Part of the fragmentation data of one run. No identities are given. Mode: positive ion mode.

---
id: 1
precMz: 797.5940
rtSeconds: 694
mass: [184.075,797.592,794.596,793.589,185.078,653.549,795.610,125.001]
y: [9999,1109,1106,977,937,465,395,386]

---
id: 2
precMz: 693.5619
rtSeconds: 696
mass: [693.564,184.076,551.506,690.551,552.511,691.544,353.267,117.097,137.107,185.077]
y: [9999,9169,4375,1871,1549,1326,954,892,867,855]

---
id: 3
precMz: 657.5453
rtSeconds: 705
mass: [655.529,657.542,654.514]
y: [9999,7709,598]

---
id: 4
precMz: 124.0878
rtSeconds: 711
mass: [124.089,78.030]
y: [9999,126]

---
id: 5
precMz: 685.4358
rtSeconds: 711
mass: [685.436,184.076,683.564,682.550,665.459,681.556,291.221,117.094,115.074,440.204]
y: [9999,825,565,490,226,196,152,148,135,131]

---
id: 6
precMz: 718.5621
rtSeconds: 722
mass: [184.075,718.569,577.519,578.521,185.078,125.001]
y: [9999,1844,1725,751,602,457]

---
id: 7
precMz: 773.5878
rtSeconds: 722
mass: [184.075,769.592,770.593,185.079,773.590,628.539,629.542,125.001,385.274,771.597]
y: [9999,1975,1488,1329,1058,890,536,443,384,368]

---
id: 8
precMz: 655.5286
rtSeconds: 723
mass: [655.528,617.547,653.517,618.551,571.512,231.211,635.560,275.162,346.248,347.255]
y: [9999,630,624,349,240,150,147,144,141,138]

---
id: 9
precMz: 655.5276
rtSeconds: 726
mass: [655.528,617.559,653.522,652.511,618.575,247.169,619.596,572.505,618.550,295.231]
y: [9999,579,504,249,246,240,190,171,168,159]

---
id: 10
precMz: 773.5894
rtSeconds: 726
mass: [184.076,769.593,770.592,185.079,773.590,628.540,629.541,125.001,385.277,771.600]
y: [9999,1792,1400,1097,1070,853,533,508,416,340]

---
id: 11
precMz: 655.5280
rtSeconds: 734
mass: [655.529,653.516,618.563,617.547,133.105,346.248,619.580,134.029,348.265,174.061]
y: [9999,523,282,276,219,200,171,149,146,136]

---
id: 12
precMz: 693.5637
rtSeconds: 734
mass: [693.564,184.075,551.505,690.554,175.137,137.108,552.510,215.157,166.126,185.081]
y: [9999,6103,2788,1520,1433,1227,966,697,665,649]

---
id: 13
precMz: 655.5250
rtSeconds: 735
mass: [655.527,653.505,617.554,571.502,245.226,263.240,618.548,635.574,618.588,169.124]
y: [9999,448,348,272,248,228,210,179,155,152]

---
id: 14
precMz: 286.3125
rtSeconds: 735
mass: [286.314,275.261,235.890,257.150,268.299,284.259,211.886]
y: [9999,954,855,822,822,691,592]

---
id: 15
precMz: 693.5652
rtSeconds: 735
mass: [693.562,184.075,551.501,552.506,117.093,690.545,691.580,563.373,175.133,81.031]
y: [9999,5908,3501,1485,999,956,903,834,790,782]

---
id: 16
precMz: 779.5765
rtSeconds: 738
mass: [184.076,385.276,776.557,777.560,389.308,185.078,637.552,779.583]
y: [9999,1460,1045,474,432,430,413,410]

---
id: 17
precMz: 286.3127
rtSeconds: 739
mass: [286.314,85.102,243.885,124.088,99.117,280.907,160.978,85.086,257.246]
y: [9999,1299,857,727,701,701,571,442,337]

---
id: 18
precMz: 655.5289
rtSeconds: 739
mass: [655.529,653.517,617.545,618.545,174.059,309.283,275.165,609.686,346.251,652.591]
y: [9999,456,420,324,231,213,174,144,138,132]

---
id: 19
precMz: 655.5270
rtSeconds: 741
mass: [655.527,653.522,617.557,618.552,133.104,174.064,619.565,134.031,652.525,330.221]
y: [9999,452,197,192,162,146,146,131,131,126]

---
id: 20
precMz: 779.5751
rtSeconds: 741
mass: [184.076,776.562,385.275,777.563,386.279,389.309,637.554,185.079,125.002,392.294]
y: [9999,1405,1184,752,606,571,479,455,415,375]

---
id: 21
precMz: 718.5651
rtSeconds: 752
mass: [184.075,577.520,718.569,578.517,185.074,716.510]
y: [9999,4758,4323,1609,429,317]

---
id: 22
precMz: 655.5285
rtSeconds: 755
mass: [655.533,653.524,289.176,653.453,383.351,81.072,167.155,219.221,133.105,292.178]
y: [9999,1315,540,459,387,377,377,367,347,316]

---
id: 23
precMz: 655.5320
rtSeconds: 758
mass: [655.529,653.519,247.170,348.288,345.247,121.102,223.174,134.030,275.168,289.178]
y: [9999,1120,367,367,347,337,287,278,268,258]

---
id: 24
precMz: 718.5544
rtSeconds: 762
mass: [184.075,577.519,718.564,578.521,579.520,239.240,125.003,85.104,681.470,601.433]
y: [9999,8012,3608,1598,897,747,666,552,494,460]

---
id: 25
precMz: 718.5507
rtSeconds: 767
mass: [184.075,577.523,718.558,578.527,265.259,716.518,715.557,306.207,578.465,164.017]
y: [9999,8988,6205,2265,1786,847,829,755,755,700]

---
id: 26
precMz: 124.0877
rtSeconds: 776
mass: [124.088,78.031]
y: [9999,531]

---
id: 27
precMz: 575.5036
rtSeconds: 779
mass: [575.499,137.142,109.102,220.105,151.153,247.236,467.410,135.117,573.446,223.172]
y: [9999,1148,1100,933,909,814,742,718,694,669]

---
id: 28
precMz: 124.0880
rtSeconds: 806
mass: [124.088,74.929]
y: [9999,823]

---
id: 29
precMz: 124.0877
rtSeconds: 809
mass: [124.087,96.044]
y: [9999,440]

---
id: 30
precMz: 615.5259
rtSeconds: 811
mass: [615.534,613.514,612.502,594.557,114.064,357.889,264.262,355.305,223.133,111.081]
y: [9999,3386,1374,765,723,581,482,467,425,411]

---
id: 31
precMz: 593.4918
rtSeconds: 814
mass: [593.489,573.518,556.495,527.503,95.086,284.279,111.115,251.198,545.504,265.236]
y: [9999,2639,1423,1354,1319,1250,1215,1215,1180,1111]

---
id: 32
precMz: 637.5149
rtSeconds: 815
mass: [637.516,330.254,635.518,331.260,572.547,448.417,135.093,300.211,81.071,293.243]
y: [9999,3220,2473,1174,978,890,747,623,534,534]

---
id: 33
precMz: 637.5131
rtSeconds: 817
mass: [637.515,330.260,635.502,263.207,331.250,384.372,634.507,377.316,431.340,330.140]
y: [9999,2719,1114,862,713,713,654,550,475,460]

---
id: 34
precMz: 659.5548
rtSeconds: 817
mass: [659.555,657.538,656.619,656.525,657.612,282.283,656.693,453.329,356.344,655.760]
y: [9999,8002,1664,1244,1230,637,478,463,434,434]

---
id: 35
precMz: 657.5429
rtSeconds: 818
mass: [657.543,655.525,654.512,282.282,547.485,638.605,166.099,495.183,279.278,299.289]
y: [9999,7309,2235,619,498,498,483,468,438,423]

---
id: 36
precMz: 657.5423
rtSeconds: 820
mass: [657.541,655.528,654.515,282.290,638.612,655.446,621.592,131.088,653.496,194.133]
y: [9999,7050,2937,860,860,627,418,393,356,344]

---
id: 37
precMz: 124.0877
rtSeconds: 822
mass: [124.088,122.023]
y: [9999,748]

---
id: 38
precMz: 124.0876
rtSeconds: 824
mass: [124.087,83.057]
y: [9999,213]

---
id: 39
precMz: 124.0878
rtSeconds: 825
mass: [124.088,124.041,123.096,123.964]
y: [9999,2221,588,245]

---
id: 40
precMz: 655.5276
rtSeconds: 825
mass: [655.524,653.503,617.543,652.475,652.545,265.264,619.511,615.542,290.216,252.277]
y: [9999,7055,908,778,704,666,648,555,518,500]

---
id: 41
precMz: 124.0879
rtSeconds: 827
mass: [124.088,107.053]
y: [9999,405]

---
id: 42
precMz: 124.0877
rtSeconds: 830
mass: [124.088,83.058]
y: [9999,390]

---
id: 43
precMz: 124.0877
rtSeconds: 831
mass: [124.088,124.040,123.093,124.059]
y: [9999,2610,1137,884]

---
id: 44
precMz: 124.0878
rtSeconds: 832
mass: [124.087,123.091,124.041,123.965]
y: [9999,1243,801,361]

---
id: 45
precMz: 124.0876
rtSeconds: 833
mass: [124.088,97.075]
y: [9999,560]

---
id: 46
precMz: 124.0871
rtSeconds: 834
mass: [124.087,83.060]
y: [9999,362]

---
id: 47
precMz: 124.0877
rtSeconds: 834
mass: [124.087,84.062]
y: [9999,323]

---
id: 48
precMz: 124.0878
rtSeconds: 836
mass: [124.088,124.040,123.092,124.285]
y: [9999,2763,934,173]

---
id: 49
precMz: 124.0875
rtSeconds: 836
mass: [124.086,124.040,123.966,123.096]
y: [9999,1604,1297,234]

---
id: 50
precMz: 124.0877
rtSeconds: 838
mass: [124.087,124.040,123.091,123.965]
y: [9999,2702,1974,912]

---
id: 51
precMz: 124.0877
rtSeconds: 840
mass: [124.087,83.060]
y: [9999,478]

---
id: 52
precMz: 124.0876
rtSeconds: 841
mass: [124.088,124.039,123.093,123.649]
y: [9999,1229,832,198]

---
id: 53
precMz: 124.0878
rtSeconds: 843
mass: [124.088,124.040,123.093,123.962]
y: [9999,1391,1081,845]

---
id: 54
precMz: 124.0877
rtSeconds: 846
mass: [124.088,123.093,124.040]
y: [9999,1454,347]

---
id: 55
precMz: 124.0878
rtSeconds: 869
mass: [124.086,123.097,124.042,124.113,123.960]
y: [9999,1210,525,502,479]

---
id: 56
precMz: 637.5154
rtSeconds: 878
mass: [637.517,330.250,331.261,635.490,430.913,168.995,525.636,328.240,635.566,623.915]
y: [9999,1614,796,494,288,254,240,227,220,206]

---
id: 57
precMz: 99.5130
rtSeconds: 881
mass: [88.006,98.008,97.011,93.087,89.000,97.073,91.081]
y: [9999,7719,7304,2020,1658,1554,1243]

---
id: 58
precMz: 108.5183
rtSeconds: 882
mass: [98.015,96.010,86.009,97.010,87.005,78.001,78.999,88.006,107.012,106.015]
y: [9999,9687,6664,5834,5209,3855,3645,3645,3542,2917]

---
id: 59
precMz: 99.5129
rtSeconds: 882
mass: [97.010,88.005,98.009,89.002,87.003,92.949,92.000,78.997,74.936,94.954]
y: [9999,6103,3554,2035,1372,1078,735,686,515,392]

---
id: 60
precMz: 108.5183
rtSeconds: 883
mass: [87.005,96.010,98.015,106.016,107.017,95.033,97.012,95.015,100.013,93.009]
y: [9999,8290,6098,1769,1677,1616,1433,1402,1067,1036]

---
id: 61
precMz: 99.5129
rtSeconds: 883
mass: [97.010,88.004,96.010,87.004,98.008,89.006,86.931,93.100,78.999,96.067]
y: [9999,4504,4453,3750,3203,1250,1067,677,651,599]

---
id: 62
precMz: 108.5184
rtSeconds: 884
mass: [87.004,96.011,98.014,105.029,86.004,105.014,95.015,77.999,106.015,77.021]
y: [9999,6420,6327,2044,1533,1118,1086,1054,1022,958]

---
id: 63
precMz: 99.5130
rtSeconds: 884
mass: [97.010,87.004,98.008,96.008,88.004,87.032,74.937]
y: [9999,5712,3374,3161,2734,1003,790]

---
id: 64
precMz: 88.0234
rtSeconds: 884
mass: [77.997,86.006]
y: [9999,4132]

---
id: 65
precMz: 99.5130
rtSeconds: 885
mass: [97.011,87.003,96.009,88.004,98.008,97.030,79.001,91.992,89.002,90.948]
y: [9999,6332,6201,4116,3298,2849,1636,844,792,660]

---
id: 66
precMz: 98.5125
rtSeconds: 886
mass: [87.005,96.009,97.009,90.945,79.995,89.004,88.006,96.112,95.012,86.004]
y: [9999,4770,2773,1417,759,659,638,638,579,539]

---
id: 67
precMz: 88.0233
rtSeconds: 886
mass: [77.999,86.007]
y: [9999,7249]

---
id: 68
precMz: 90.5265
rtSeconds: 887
mass: [87.004,88.004,88.024,77.999]
y: [9999,1695,1595,546]

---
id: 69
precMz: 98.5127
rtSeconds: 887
mass: [87.004,96.009,97.010,88.006,78.000,88.020,93.003,86.006]
y: [9999,4191,2004,724,483,386,386,374]

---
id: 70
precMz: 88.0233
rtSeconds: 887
mass: [78.000,86.006,82.047,77.002,88.022,76.933]
y: [9999,9224,4468,3204,3204,2331]

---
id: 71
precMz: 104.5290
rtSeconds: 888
mass: [90.021,99.024,101.019,88.004,89.021,93.018]
y: [9999,7558,2027,1474,1383,645]

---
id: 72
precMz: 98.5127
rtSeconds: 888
mass: [87.004,96.010,97.010,77.999,95.012,82.995,86.007,88.002,86.925,88.019]
y: [9999,6376,1207,1097,1010,724,702,439,340,307]

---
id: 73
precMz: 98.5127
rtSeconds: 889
mass: [96.010,87.004,86.005,77.998,90.948,82.996,97.012,89.003,95.986]
y: [9999,6103,886,774,645,602,482,318,310]

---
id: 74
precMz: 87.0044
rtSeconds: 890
mass: [84.016,85.011]
y: [9999,1111]

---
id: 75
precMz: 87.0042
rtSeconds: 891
mass: [84.015,84.036,77.001,87.004]
y: [9999,1866,1658,1451]

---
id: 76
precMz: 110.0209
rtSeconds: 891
mass: [87.004,96.010,99.014,77.999,86.007,98.014,90.947,99.949,97.010,88.005]
y: [9999,7016,3994,1650,1083,853,540,449,421,349]

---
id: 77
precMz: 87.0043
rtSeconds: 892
mass: [84.018,84.068,78.013,87.005,75.011,77.000]
y: [9999,2329,2192,2192,1781,1644]

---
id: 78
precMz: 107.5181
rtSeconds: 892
mass: [93.020,86.007,95.011,75.011,84.015,99.012,82.984,95.032,85.947,93.050]
y: [9999,4133,2710,2179,1537,950,726,586,447,363]

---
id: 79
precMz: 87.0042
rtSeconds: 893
mass: [84.015,77.000,82.978,85.012,75.003]
y: [9999,1017,1017,949,881]

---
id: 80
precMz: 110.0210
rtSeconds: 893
mass: [87.004,96.010,99.013,77.998,105.016,98.016,99.948,97.010,95.013,110.022]
y: [9999,6410,3545,1198,594,460,410,400,345,345]

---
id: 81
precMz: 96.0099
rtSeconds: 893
mass: [93.019,87.005,86.006,87.023,82.980,76.999,84.014]
y: [9999,7748,4875,4375,3625,3125,1625]

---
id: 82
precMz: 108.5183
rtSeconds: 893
mass: [87.005,96.010,77.999,95.013,86.008,105.018,98.015,90.948,99.948]
y: [9999,5659,1111,738,539,406,373,363,346]

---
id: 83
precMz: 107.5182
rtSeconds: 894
mass: [93.021,95.015,84.014,75.011,86.010,105.031,102.028,97.018,94.021,80.944]
y: [9999,3906,3496,2390,1465,1131,1054,823,720,540]

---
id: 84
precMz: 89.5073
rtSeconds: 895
mass: [87.004,86.007,77.998]
y: [9999,1322,762]

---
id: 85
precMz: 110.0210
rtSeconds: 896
mass: [87.004,96.010,99.014,77.999,98.015,86.006,105.014,110.021,100.013,99.949]
y: [9999,5786,4934,1019,881,735,715,627,486,469]

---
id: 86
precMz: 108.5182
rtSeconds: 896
mass: [87.004,96.010,77.999,98.013,105.016,86.008,99.015,90.949,93.020]
y: [9999,4729,1351,929,738,518,508,378,335]

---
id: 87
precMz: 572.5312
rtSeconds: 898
mass: [526.510,527.014,149.010,527.511,535.503,572.530,327.155,223.054,540.503,337.195]
y: [9999,1935,961,779,688,610,584,571,558,532]

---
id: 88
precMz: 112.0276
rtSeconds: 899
mass: [87.005,96.010,90.948,97.011,99.949,88.004,100.945,106.016,77.999,105.015]
y: [9999,5834,3735,3152,2990,1872,1479,1388,1015,622]

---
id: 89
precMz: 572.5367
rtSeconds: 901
mass: [526.508,527.011,337.200,572.532,187.999,167.023,130.978,261.985,164.978,403.223]
y: [9999,1974,1379,964,816,653,638,564,549,534]

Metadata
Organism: Mus musculus
Acquired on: maXis
Preparation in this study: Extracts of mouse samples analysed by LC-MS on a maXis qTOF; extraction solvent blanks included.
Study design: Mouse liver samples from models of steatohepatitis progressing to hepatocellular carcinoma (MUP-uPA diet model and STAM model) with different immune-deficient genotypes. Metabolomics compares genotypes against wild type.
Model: MUP-uPA
Genotype: Cd8a knockout
Data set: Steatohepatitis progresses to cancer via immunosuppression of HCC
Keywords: HCC, NAFLD, NASH
Repository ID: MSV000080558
